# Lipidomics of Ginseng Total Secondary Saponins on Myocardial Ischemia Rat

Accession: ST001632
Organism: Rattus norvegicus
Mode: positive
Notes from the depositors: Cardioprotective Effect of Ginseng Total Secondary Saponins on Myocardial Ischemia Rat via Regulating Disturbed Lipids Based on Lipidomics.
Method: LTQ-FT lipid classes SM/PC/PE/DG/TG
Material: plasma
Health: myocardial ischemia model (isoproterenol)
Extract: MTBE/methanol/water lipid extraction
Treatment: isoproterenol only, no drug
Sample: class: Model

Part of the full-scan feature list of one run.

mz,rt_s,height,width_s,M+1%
877.767,984,5.3e4,7,-
902.777,984,4.2e4,12,-
907.773,984,3.9e4,16,-
876.856,984,3.5e4,11,-
876.721,984,2.6e4,11,-
876.895,984,2.4e4,14,-
953.828,985,7.7e4,7,-
876.840,985,3.7e4,12,-
438.408,985,2.4e4,7,-
825.774,986,5.6e4,12,-
876.801,986,3.7e6,11,62
902.817,986,1.3e6,12,65
815.581,986,6.1e4,17,-
897.730,986,5.7e4,15,-
451.408,986,3.2e4,8,-
877.858,986,2.8e4,6,-
793.600,987,5.1e4,9,-
881.757,989,9.9e4,16,65
874.786,990,4.7e4,29,-
701.493,991,2.2e5,21,34
860.807,997,1.9e4,7,-
955.853,998,4.2e4,18,-
922.859,999,1.8e4,7,-
890.817,1001,2.1e5,10,59
864.802,1001,1.5e5,10,61
838.786,1001,8.5e4,9,62
916.833,1001,7.8e4,12,61
936.874,1001,5.9e4,8,65
588.409,1001,2.7e4,30,-
954.849,1002,5.9e4,18,-
942.849,1002,3.9e4,12,-
956.855,1002,1.5e4,6,-
758.569,1003,1.6e4,17,-
566.428,1004,1.9e4,27,-
943.853,1005,2.2e4,9,-
933.788,1005,1.2e4,8,-
1007.884,1005,1.1e4,7,-
980.864,1008,1.3e4,11,84
1006.881,1008,1.4e4,8,-
759.573,1008,1.0e4,7,-
425.215,1010,1.5e4,7,-
922.787,1010,9.9e3,6,-
900.802,1012,1.3e4,7,-
413.266,1013,1.4e4,7,-
912.875,1015,2.0e4,9,-
632.634,1016,1.7e4,11,-
935.805,1019,1.9e4,11,66
681.518,1019,1.4e4,21,-
936.874,1020,4.5e4,10,60
909.789,1021,4.5e4,10,-
930.848,1021,2.7e5,11,61
852.801,1021,1.9e5,10,57
814.578,1021,6.6e4,14,-
904.833,1022,6.9e5,10,61
956.865,1022,8.1e4,14,81
982.880,1022,6.6e4,6,76
899.747,1022,2.8e4,11,-
878.817,1023,7.5e5,10,59
883.772,1023,5.5e4,11,61
955.844,1023,2.8e4,6,-
925.762,1023,2.3e4,15,84
439.409,1023,1.9e4,9,-
452.416,1023,1.7e4,5,-
910.792,1024,2.9e4,15,-
958.871,1026,2.5e4,7,-
876.803,1032,2.4e4,18,-
862.822,1036,3.2e4,11,42
888.838,1036,1.8e4,7,-
836.806,1036,1.1e4,9,-
898.787,1039,1.0e4,15,-
758.569,1040,1.5e4,19,-
944.864,1041,4.8e4,11,79
918.849,1042,8.0e4,12,66
982.880,1042,2.1e4,10,-
703.500,1042,9.6e3,7,-
892.833,1043,6.7e4,12,58
866.817,1043,4.7e4,9,59
970.880,1043,3.9e4,14,69
872.770,1043,1.4e4,29,-
1008.897,1052,1.7e4,11,52
875.789,1052,1.7e4,21,-
888.874,1054,1.7e4,9,63
786.601,1055,1.3e4,23,-
759.573,1056,9.0e3,8,-
782.568,1058,9.1e3,5,-
963.837,1060,1.5e4,11,-
937.819,1062,1.5e4,10,69
932.864,1063,1.5e5,14,70
958.880,1063,1.5e5,14,73
881.837,1063,6.8e4,11,-
911.805,1063,2.2e4,11,-
906.849,1064,1.7e5,12,63
1010.912,1064,3.1e4,11,77
989.851,1064,9.2e3,10,-
934.871,1066,3.8e4,12,25
880.833,1067,1.0e5,11,-
984.896,1067,9.7e4,13,68
882.839,1067,2.0e4,9,-
815.581,1068,1.9e4,14,-
717.466,1073,9.4e3,16,-
425.215,1077,1.6e4,31,-
890.854,1079,2.8e4,9,-
864.839,1079,1.4e4,11,-
921.868,1083,2.5e4,13,-
891.857,1083,1.6e4,12,44
920.864,1087,4.5e4,14,-
946.880,1088,7.0e4,13,75
972.896,1088,4.6e4,14,72
1010.912,1088,2.1e4,12,66
984.896,1088,1.9e4,11,-
894.848,1089,2.5e4,12,63
998.912,1092,1.7e4,12,-
985.900,1093,9.5e3,16,-
1014.932,1105,1.2e4,17,-
986.911,1109,1.1e5,16,75
934.880,1109,7.9e4,14,70
1012.928,1109,4.8e4,15,72
991.867,1109,1.1e4,10,78
960.896,1110,1.4e5,15,61
908.865,1110,4.0e4,13,60
815.581,1112,1.8e4,39,-
965.851,1112,1.2e4,8,85
566.428,1115,1.6e4,24,-
875.789,1115,1.1e4,24,-
696.538,1119,1.0e4,23,-
872.770,1120,1.2e4,8,-
803.543,1120,9.4e3,29,-
403.233,1124,1.2e4,7,-
425.215,1125,1.8e4,30,-
810.601,1125,1.3e4,30,-
892.870,1129,1.0e4,11,-
918.884,1131,1.2e4,13,56
950.902,1131,9.9e3,14,-
1000.928,1134,2.0e4,8,77
974.911,1135,5.7e4,11,61
948.896,1135,4.3e4,13,65
922.880,1135,3.0e4,14,64
681.518,1136,1.0e4,27,-
803.543,1143,1.2e4,16,-
413.266,1146,1.3e4,17,-
1014.943,1156,3.7e4,17,73
988.927,1159,8.4e4,14,69
962.912,1161,7.0e4,13,64
936.896,1161,3.1e4,11,71
425.215,1171,2.0e4,29,-
803.543,1171,9.8e3,12,-
977.931,1181,1.2e4,11,-
920.900,1181,1.1e4,7,-
1002.943,1185,1.5e4,13,80
950.912,1186,2.2e4,11,59
976.927,1186,2.1e4,14,-
782.569,1189,9.2e3,10,-
876.803,1193,9.9e3,20,-
425.215,1195,1.8e4,45,-
1042.975,1205,1.4e4,13,-
1043.978,1209,1.1e4,11,-
990.943,1210,3.2e4,17,62
1016.959,1210,2.1e4,17,79
964.927,1213,2.3e4,11,72
786.600,1227,1.0e4,40,-
425.215,1234,1.9e4,31,-
681.518,1239,1.1e4,13,-
1044.990,1261,1.2e4,17,-
1018.975,1261,9.9e3,7,-
1071.007,1263,9.0e3,12,-
794.602,1264,9.2e3,17,-
803.543,1300,1.0e4,8,56
425.215,1339,1.9e4,49,-
425.215,1349,1.7e4,7,-
413.266,1367,1.4e4,15,-
